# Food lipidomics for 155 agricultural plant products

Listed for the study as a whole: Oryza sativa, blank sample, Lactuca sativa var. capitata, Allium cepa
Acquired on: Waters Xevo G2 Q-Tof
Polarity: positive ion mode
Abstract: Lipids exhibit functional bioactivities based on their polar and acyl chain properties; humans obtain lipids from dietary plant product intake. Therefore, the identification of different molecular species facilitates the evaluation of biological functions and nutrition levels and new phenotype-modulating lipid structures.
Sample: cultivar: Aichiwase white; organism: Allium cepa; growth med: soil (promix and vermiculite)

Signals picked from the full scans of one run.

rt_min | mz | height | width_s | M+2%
3.32 | 730.498 | 4.9e2 | 4 | -
3.32 | 794.529 | 4.4e2 | 6 | -
3.33 | 167.036 | 7.4e2 | 16 | -
3.33 | 741.469 | 6.9e2 | 10 | -
3.33 | 991.562 | 6.1e2 | 2 | -
3.33 | 760.502 | 6.1e2 | 7 | -
3.33 | 759.566 | 3.8e2 | 9 | -
3.34 | 850.596 | 1.4e3 | 6 | -
3.34 | 334.266 | 1.3e3 | 8 | -
3.34 | 605.477 | 9.2e2 | 4 | -
3.34 | 793.536 | 7.9e2 | 6 | -
3.34 | 606.478 | 6.9e2 | 6 | -
3.34 | 816.532 | 5.9e2 | 8 | -
3.34 | 607.480 | 5.6e2 | 9 | -
3.34 | 780.562 | 3.1e2 | 7 | -
3.36 | 656.507 | 1.6e3 | 6 | -
3.36 | 755.517 | 1.2e3 | 4 | -
3.36 | 782.531 | 9.1e2 | 8 | -
3.36 | 820.521 | 8.7e2 | 7 | -
3.36 | 714.499 | 8.5e2 | 13 | -
3.36 | 801.563 | 7.8e2 | 5 | -
3.36 | 826.588 | 7.6e2 | 5 | -
3.36 | 690.517 | 5.2e2 | 12 | -
3.36 | 622.479 | 4.9e2 | 4 | -
3.36 | 756.562 | 4.1e2 | 8 | -
3.40 | 789.518 | 8.2e2 | 8 | -
3.43 | 413.791 | 8.5e2 | 9 | -
3.43 | 640.498 | 7.0e2 | 4 | -
3.43 | 393.283 | 6.6e2 | 9 | -
3.44 | 241.196 | 7.7e2 | 5 | -
3.46 | 642.528 | 1.1e3 | 8 | -
3.49 | 766.529 | 1.4e3 | 8 | -
3.52 | 959.574 | 1.6e3 | 8 | -
3.60 | 377.278 | 1.0e3 | 11 | -
3.60 | 147.934 | 7.7e2 | 34 | -
3.67 | 772.513 | 1.0e3 | 13 | -
3.67 | 846.582 | 7.8e2 | 17 | -
3.67 | 190.961 | 7.2e2 | 24 | -
3.70 | 906.552 | 8.8e2 | 6 | -
3.70 | 800.562 | 4.5e2 | 18 | -
